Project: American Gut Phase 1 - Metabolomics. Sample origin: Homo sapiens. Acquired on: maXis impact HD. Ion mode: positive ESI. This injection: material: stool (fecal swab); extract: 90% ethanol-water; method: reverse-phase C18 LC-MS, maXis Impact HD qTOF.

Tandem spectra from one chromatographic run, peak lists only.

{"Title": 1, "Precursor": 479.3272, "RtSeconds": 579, "productMz": [98.984,116.996,252.053,267.172,435.365,436.371,479.326], "relInt": [1.00,0.08,0.04,0.12,0.10,0.15,0.31]}

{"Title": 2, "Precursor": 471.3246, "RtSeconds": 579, "productMz": [85.102,135.121,139.085,147.068,147.116,247.889,268.149,325.120,419.246,425.322,433.328,450.476,468.346,468.545,469.363,469.463], "relInt": [0.90,0.85,0.40,0.73,0.75,0.55,0.68,0.60,0.55,0.48,0.55,0.60,1.00,0.57,0.80,0.43]}

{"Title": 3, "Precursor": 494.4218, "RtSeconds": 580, "productMz": [98.984,116.996,212.196,267.172,268.164,435.361,436.359,457.341], "relInt": [1.00,0.06,0.06,0.13,0.05,0.25,0.06,0.07]}

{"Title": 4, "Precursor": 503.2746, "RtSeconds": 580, "productMz": [205.197,247.155,261.214,271.171,299.142,369.446,394.300,415.126,441.262,444.965,457.262,487.379,500.334,501.377,501.507], "relInt": [0.29,0.30,0.25,0.22,0.40,0.25,0.22,0.21,0.19,0.24,0.45,0.21,0.31,1.00,0.37]}

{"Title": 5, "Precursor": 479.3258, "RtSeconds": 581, "productMz": [98.984,116.993,124.940,197.083,267.167,404.937,435.362,436.362,479.326], "relInt": [1.00,0.08,0.05,0.04,0.15,0.04,0.14,0.05,0.40]}

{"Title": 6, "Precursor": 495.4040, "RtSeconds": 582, "productMz": [98.984,116.998,177.169,214.217,267.171,268.184,285.192,302.699,323.224,435.355,436.365,453.327,457.344,477.297,493.220,493.299], "relInt": [1.00,0.04,0.05,0.04,0.27,0.11,0.05,0.06,0.05,0.35,0.12,0.06,0.06,0.05,0.05,0.05]}

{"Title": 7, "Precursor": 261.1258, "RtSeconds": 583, "productMz": [157.084,179.108,183.021,206.082], "relInt": [0.43,0.49,0.59,1.00]}

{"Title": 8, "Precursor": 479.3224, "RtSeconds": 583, "productMz": [98.984,267.170,268.172,435.358,436.367,479.325], "relInt": [1.00,0.07,0.04,0.07,0.07,0.26]}

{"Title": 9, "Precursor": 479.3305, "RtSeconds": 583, "productMz": [98.984,116.995,124.935,185.083,256.262,267.168,269.178,377.385,421.250,435.364,436.362], "relInt": [1.00,0.12,0.05,0.04,0.04,0.12,0.04,0.04,0.04,0.23,0.07]}

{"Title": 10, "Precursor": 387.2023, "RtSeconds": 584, "productMz": [147.113,206.059,224.125,255.252,283.153,304.301,338.339,341.197,346.027,371.226,385.177,385.255,385.371,387.198], "relInt": [0.04,0.06,0.04,0.04,0.04,0.06,0.05,0.14,0.03,0.05,0.04,0.17,0.04,1.00]}

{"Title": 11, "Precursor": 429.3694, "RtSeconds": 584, "productMz": [89.058,95.086,115.071,165.088,177.089,178.100,205.124,219.146,262.129,298.294,317.255,355.332,395.366,397.152,427.155,427.257,427.302,427.471,429.376], "relInt": [0.08,0.08,0.06,0.18,0.10,0.05,0.16,0.08,0.11,0.08,0.07,0.05,0.10,0.12,0.09,0.06,1.00,0.05,0.59]}

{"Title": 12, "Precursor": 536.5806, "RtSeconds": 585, "productMz": [100.111,101.072,105.034,145.085,166.091,198.905,233.225,270.327,281.294,282.280,283.251,299.308,332.191,340.369,373.266,435.356,461.476,474.980,518.266,533.335,534.588,536.579], "relInt": [0.06,0.26,0.07,0.06,0.09,0.08,0.06,0.07,0.23,0.76,0.07,0.12,0.06,0.07,0.07,0.08,0.07,0.08,0.06,0.08,0.06,1.00]}

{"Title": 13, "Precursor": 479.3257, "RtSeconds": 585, "productMz": [85.102,98.984,116.991,124.937,267.172,435.371,436.363,479.325], "relInt": [0.05,1.00,0.05,0.06,0.11,0.05,0.13,0.30]}

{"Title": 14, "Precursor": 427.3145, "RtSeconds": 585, "productMz": [111.078,129.013,132.989,163.114,165.089,175.084,176.135,180.106,205.120,303.236,319.122,334.084,369.126,411.366,416.410,425.244,425.288,425.378], "relInt": [0.56,0.64,0.42,0.94,1.00,0.52,0.36,0.50,0.46,0.56,0.60,0.34,0.54,0.42,0.54,0.58,0.50,0.46]}

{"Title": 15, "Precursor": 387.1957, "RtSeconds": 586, "productMz": [75.024,91.052,163.149,220.153,223.059,226.178,242.109,267.194,284.148,341.187,342.190,385.257,385.294,385.361,387.199], "relInt": [0.08,0.08,0.05,0.07,0.07,0.05,0.07,0.08,0.07,0.12,0.09,0.55,0.12,0.08,1.00]}

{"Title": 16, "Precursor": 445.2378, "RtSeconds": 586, "productMz": [82.947,264.167,303.087,311.214,314.097,335.186,341.202,372.232,383.250,398.840,399.234,400.237,403.264,443.256,443.301,443.336,445.239], "relInt": [0.05,0.05,0.07,0.06,0.04,0.07,0.05,0.06,0.06,0.04,0.05,0.07,0.08,0.04,0.35,0.29,1.00]}

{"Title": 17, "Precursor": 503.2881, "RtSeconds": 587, "productMz": [123.115,149.077,193.077,311.291,383.933,387.255,399.231,457.241,457.279,464.407,496.153,501.007,501.342,501.382,501.506,503.284], "relInt": [0.02,0.03,0.04,0.06,0.03,0.04,0.03,0.05,0.06,0.05,0.03,0.02,0.17,0.11,0.03,1.00]}

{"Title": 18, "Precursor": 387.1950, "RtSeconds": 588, "productMz": [111.083,113.098,145.072,179.074,256.285,257.130,281.255,321.323,330.159,339.351,341.194,342.197,348.129,385.189,385.223,385.255,385.379,387.199], "relInt": [0.05,0.04,0.04,0.04,0.03,0.03,0.02,0.05,0.03,0.04,0.03,0.02,0.04,0.04,0.06,0.33,0.03,1.00]}

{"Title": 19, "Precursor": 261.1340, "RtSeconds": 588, "productMz": [218.089,231.031,245.963,261.131], "relInt": [0.04,0.07,0.08,1.00]}

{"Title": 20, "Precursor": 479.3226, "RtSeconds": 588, "productMz": [98.984,116.997,124.938,169.194,240.277,267.172,435.365,436.364,479.324], "relInt": [1.00,0.09,0.08,0.04,0.04,0.15,0.08,0.05,0.61]}

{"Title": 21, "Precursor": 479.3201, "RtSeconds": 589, "productMz": [98.984,116.995,177.108,267.173,268.173,311.137,435.356,436.369,479.325], "relInt": [0.95,0.09,0.04,0.16,0.06,0.08,0.07,0.10,1.00]}

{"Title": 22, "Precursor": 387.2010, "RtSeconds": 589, "productMz": [90.977,199.083,297.090,325.282,328.046,339.209,339.346,341.188,371.230,385.259,385.414,387.198], "relInt": [0.04,0.05,0.03,0.04,0.04,0.04,0.03,0.17,0.03,0.28,0.03,1.00]}

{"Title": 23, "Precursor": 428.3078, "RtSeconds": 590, "productMz": [83.050,90.976,115.879,133.067,167.179,215.146,235.159,259.052,307.258,319.305,338.355,346.264,425.351,426.344,428.303], "relInt": [0.10,0.12,0.09,0.19,0.13,0.22,0.11,0.10,0.12,0.11,0.14,0.18,0.09,0.12,1.00]}

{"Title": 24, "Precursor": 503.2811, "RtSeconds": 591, "productMz": [117.086,203.133,233.177,305.137,330.202,399.220,411.279,412.268,457.236,457.270,458.271,459.016,500.402,501.200,501.306,501.348,503.279], "relInt": [0.06,0.07,0.04,0.05,0.06,0.06,0.04,0.04,0.04,0.06,0.04,0.04,0.08,0.04,0.04,0.18,1.00]}

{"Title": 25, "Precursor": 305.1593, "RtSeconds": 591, "productMz": [107.072,113.062,147.041,303.101,303.141,303.224], "relInt": [0.60,1.00,0.57,0.53,0.34,0.40]}

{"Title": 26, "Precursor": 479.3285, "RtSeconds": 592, "productMz": [98.984,100.990,113.132,116.993,124.935,228.248,249.116,256.263,267.130,267.174,268.169,299.301,311.135,341.265,357.242,411.212,419.233,435.362,476.297,477.279,479.323], "relInt": [0.64,0.03,0.06,0.03,0.09,0.03,0.04,0.03,0.05,0.05,0.15,0.04,0.08,0.03,0.04,0.04,0.03,0.05,0.04,0.04,1.00]}

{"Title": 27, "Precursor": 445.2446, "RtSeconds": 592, "productMz": [107.968,109.100,206.205,283.265,299.156,303.233,330.262,367.262,371.203,399.231,400.238,425.212,429.092,430.996,442.891,443.241,443.331,445.244], "relInt": [0.03,0.03,0.05,0.05,0.04,0.04,0.06,0.03,0.04,0.10,0.04,0.06,0.03,0.04,0.03,0.04,0.29,1.00]}

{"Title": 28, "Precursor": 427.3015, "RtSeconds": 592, "productMz": [90.978,149.132,175.135,225.063,233.180,244.121,271.025,381.177,382.317,409.335,425.203,425.245,425.309,427.300], "relInt": [0.04,0.05,0.04,0.06,0.06,0.03,0.04,0.04,0.03,0.03,0.04,0.03,0.03,1.00]}

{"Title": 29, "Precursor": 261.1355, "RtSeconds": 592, "productMz": [134.095,147.095,153.175,197.072,232.032,243.994,259.136], "relInt": [1.00,0.74,0.71,0.47,0.91,0.53,0.50]}

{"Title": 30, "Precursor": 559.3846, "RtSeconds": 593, "productMz": [124.087,125.069,157.121,203.129,242.281,253.086,283.264,339.286,389.965,399.239,408.180,473.290,494.957,515.312,531.307,537.013,554.027,556.368,556.418,557.370,557.479,559.379], "relInt": [0.57,0.04,0.04,0.04,0.04,0.04,0.06,0.05,0.07,0.10,0.06,0.04,0.03,0.05,0.06,0.04,0.04,0.03,0.04,0.10,0.08,1.00]}
